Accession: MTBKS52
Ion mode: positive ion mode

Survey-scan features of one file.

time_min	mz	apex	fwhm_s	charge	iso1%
17.84	239.883	7.5e1	6	-	-
17.84	158.003	6.6e1	9	-	-
17.84	137.968	4.0e1	6	-	-
17.84	126.969	3.8e1	7	-	-
17.85	358.788	4.3e1	8	-	-
17.85	163.987	1.9e1	3	-	-
17.86	130.011	3.8e1	4	-	-
17.86	108.968	2.3e1	4	-	-
17.86	139.469	2.1e1	4	-	-
17.87	256.899	5.2e1	6	-	-
17.88	413.713	3.9e1	4	-	-
17.88	124.961	3.7e1	4	-	-
17.88	240.879	2.7e1	5	-	-
17.88	212.880	2.6e1	5	-	-
17.88	513.635	2.0e1	5	-	-
17.89	341.796	8.1e1	4	-	-
17.89	353.814	7.3e1	4	-	-
17.89	458.703	2.8e1	7	-	-
17.89	131.932	6.1e1	4	-	-
17.89	253.900	5.9e1	4	-	-
17.89	370.808	4.5e1	4	1	39
17.89	133.930	3.0e1	4	-	-
17.89	125.966	2.7e1	7	-	-
17.89	110.523	2.1e1	4	-	-
17.89	187.950	1.4e1	4	-	-
17.91	112.963	6.0e1	15	-	-
17.91	108.964	1.8e1	7	-	-
17.92	145.932	5.0e1	11	-	-
17.92	184.977	3.7e1	5	-	-
17.92	117.938	2.6e1	6	-	-
17.92	434.694	2.0e1	6	-	-
17.93	299.883	3.1e1	4	-	-
17.93	131.971	2.5e1	16	-	-
17.94	408.757	5.5e1	5	-	-
17.94	453.751	5.4e1	5	-	-
17.94	494.785	2.3e1	4	-	-
17.94	109.023	1.9e1	6	-	-
17.95	147.972	6.4e1	10	-	-
17.95	287.876	4.6e1	5	-	-
17.95	408.764	3.9e1	14	-	-
17.95	110.524	3.4e1	11	-	-
17.95	140.960	3.3e1	5	-	-
17.95	163.987	1.6e1	4	-	-
17.96	260.867	3.0e1	4	-	-
17.97	114.972	6.6e1	10	-	-
17.97	137.985	2.3e1	7	-	-
17.98	171.991	6.3e1	14	-	-
17.98	159.967	6.2e1	25	-	-
17.98	144.985	2.6e1	8	-	-
17.98	127.458	1.8e1	11	-	-
17.98	129.961	1.7e1	5	-	-
17.99	147.968	5.5e1	9	-	-
17.99	334.859	4.4e1	3	-	-
17.99	155.991	2.5e1	7	-	-
17.99	148.471	1.8e1	5	-	-
18.00	415.729	1.8e1	4	-	-
18.00	125.471	1.9e1	9	-	-
18.00	223.902	1.8e1	3	-	-
18.00	199.978	1.8e1	4	-	-
18.00	185.913	1.8e1	5	-	-
18.01	338.823	4.0e1	3	-	-
18.01	143.965	3.3e1	7	-	-
18.01	125.476	1.5e1	10	-	-
18.02	241.880	5.5e1	4	-	-
18.02	165.444	3.2e1	5	-	-
18.03	114.970	7.1e1	18	-	-
18.03	185.959	3.7e1	9	-	-
18.03	310.837	3.7e1	7	-	-
18.03	412.730	1.9e1	6	-	-
18.04	334.850	4.8e1	3	-	-
18.05	234.940	8.7e1	9	-	-
18.05	126.962	2.6e1	6	-	-
18.05	223.907	2.1e1	6	-	-
18.05	193.919	8.7e1	19	-	-
18.05	139.965	5.6e1	4	-	-
18.05	249.383	1.4e1	5	-	-
18.06	410.747	2.5e1	3	-	-
18.06	247.860	1.4e1	5	-	-
18.07	171.994	4.3e1	9	-	-
18.07	100.515	2.3e1	16	-	-
18.07	133.970	1.6e1	6	-	-
18.07	173.946	1.4e1	2	-	-
18.08	334.856	4.9e1	9	-	-
18.08	112.022	1.8e1	4	-	-
18.09	185.917	2.2e1	8	-	-
18.10	414.726	4.2e1	6	-	-
18.10	165.447	3.9e1	9	2	16
18.10	144.985	2.6e1	4	-	-
18.10	276.882	2.1e1	6	-	-
18.11	275.881	3.1e1	5	-	-
18.11	158.000	1.8e1	6	-	-
18.13	287.880	7.1e1	11	-	-
18.13	363.778	3.7e1	7	-	-
18.13	117.938	2.8e1	14	-	-
18.13	236.939	1.5e1	4	-	-
18.14	241.878	3.1e1	8	-	-
18.15	318.780	1.8e1	5	-	-
18.15	112.020	1.6e1	9	-	-
18.16	139.969	7.2e1	10	-	-
18.16	158.004	2.3e1	3	-	-
18.16	126.963	1.5e1	6	-	-
18.18	256.879	2.2e1	5	-	-
18.18	140.960	1.5e1	3	-	-
18.21	115.971	3.6e1	12	-	-
18.21	184.975	2.5e1	6	-	-
18.21	142.965	7.8e1	24	-	-
18.21	263.861	3.2e1	6	-	-
18.22	303.868	2.6e1	2	-	-
18.22	169.978	1.6e1	3	-	-
18.23	244.862	1.9e1	11	-	-
18.23	131.971	1.7e1	3	-	-
18.24	182.978	8.0e1	6	-	-
18.24	110.020	4.0e1	5	-	-
18.25	414.725	2.8e1	5	-	-
18.25	158.001	1.8e1	5	-	-
18.27	305.874	2.4e1	6	-	-
18.27	144.936	1.6e1	7	-	-
18.28	139.966	6.8e1	16	-	-
18.28	338.823	3.2e1	5	-	-
18.28	293.833	3.1e1	4	-	-
18.29	115.968	3.8e1	13	-	-
18.30	110.024	2.7e1	4	-	-
18.30	140.997	1.8e1	5	-	-
18.30	318.771	1.5e1	4	-	-
18.31	142.962	6.9e1	15	-	-
18.32	310.833	2.3e1	5	-	-
18.33	156.963	1.4e1	4	-	-
18.33	126.971	1.4e1	9	-	-
18.36	143.959	4.7e1	9	-	-
18.36	114.972	4.5e1	6	-	-
18.37	145.959	1.7e1	3	-	-
18.37	100.938	1.6e1	5	-	-
18.38	118.944	3.2e1	6	-	-
18.38	338.827	2.4e1	5	-	-
18.38	414.725	2.0e1	4	-	-
18.38	111.023	1.6e1	5	-	-
18.38	135.947	1.5e1	4	-	-
18.40	193.923	3.1e1	4	-	-
18.40	112.961	3.0e1	8	-	-
18.41	158.001	1.4e1	4	-	-
18.42	263.854	3.5e1	12	-	-
18.44	100.937	1.9e1	3	-	-
18.46	193.919	3.2e1	6	-	-
18.46	111.975	1.9e1	6	-	-
18.49	158.004	1.5e1	3	-	-
18.49	142.964	5.3e1	13	-	-
18.50	146.944	2.1e1	9	-	-
18.51	142.961	4.2e1	15	-	-
18.52	258.877	5.5e1	8	-	-
18.54	107.953	1.5e1	3	-	-
18.54	159.967	2.6e1	7	-	-
18.58	193.923	2.4e1	3	-	-
18.60	115.974	1.8e1	5	-	-
18.60	139.967	4.1e1	13	-	-
18.60	100.937	2.2e1	6	-	-
18.61	145.939	4.3e1	3	-	-
18.61	186.960	3.5e1	9	-	-
18.65	146.943	2.5e1	5	-	-
18.66	135.947	3.1e1	7	-	-
18.68	246.853	3.2e1	8	-	-
18.68	107.956	2.1e1	12	-	-
18.70	143.959	3.8e1	7	-	-
18.70	145.928	2.9e1	3	-	-
18.72	139.970	2.8e1	6	-	-
18.72	193.918	1.9e1	5	-	-
18.73	117.942	4.6e1	4	-	-
18.73	146.939	3.2e1	10	-	-
18.75	258.877	3.4e1	10	-	-
18.76	142.967	3.0e1	6	-	-
18.77	186.954	3.3e1	5	-	-
18.78	163.940	1.4e1	6	-	-
18.80	112.958	1.6e1	3	-	-
18.82	118.946	7.6e1	58	-	-
18.83	408.771	1.9e1	7	-	-
18.86	114.969	1.7e1	7	-	-
18.87	263.856	1.8e1	3	-	-
18.96	146.942	2.8e1	5	-	-
18.98	142.965	2.9e1	4	-	-
18.99	159.965	1.5e1	3	-	-
19.04	100.938	2.4e1	16	-	-
19.08	145.934	5.2e1	3	-	-
19.08	107.954	2.5e1	23	-	-
19.11	128.953	3.8e1	9	-	-
19.11	159.961	1.5e1	4	-	-
19.13	117.939	5.2e1	43	-	-
19.14	135.951	3.9e1	4	-	-
19.14	100.940	1.6e1	7	-	-
19.15	258.875	1.8e1	5	-	-
19.16	146.942	3.0e1	12	-	-
19.18	135.947	3.3e1	5	-	-
19.19	139.967	2.5e1	9	-	-
19.20	145.936	4.5e1	3	-	-
19.29	146.938	1.9e1	3	-	-
19.31	145.935	4.5e1	3	-	-
19.31	100.936	1.5e1	14	-	-
19.34	130.968	2.9e1	8	1	14
19.35	143.962	2.7e1	8	-	-
19.36	186.955	2.2e1	6	-	-
19.37	145.932	3.7e1	12	-	-
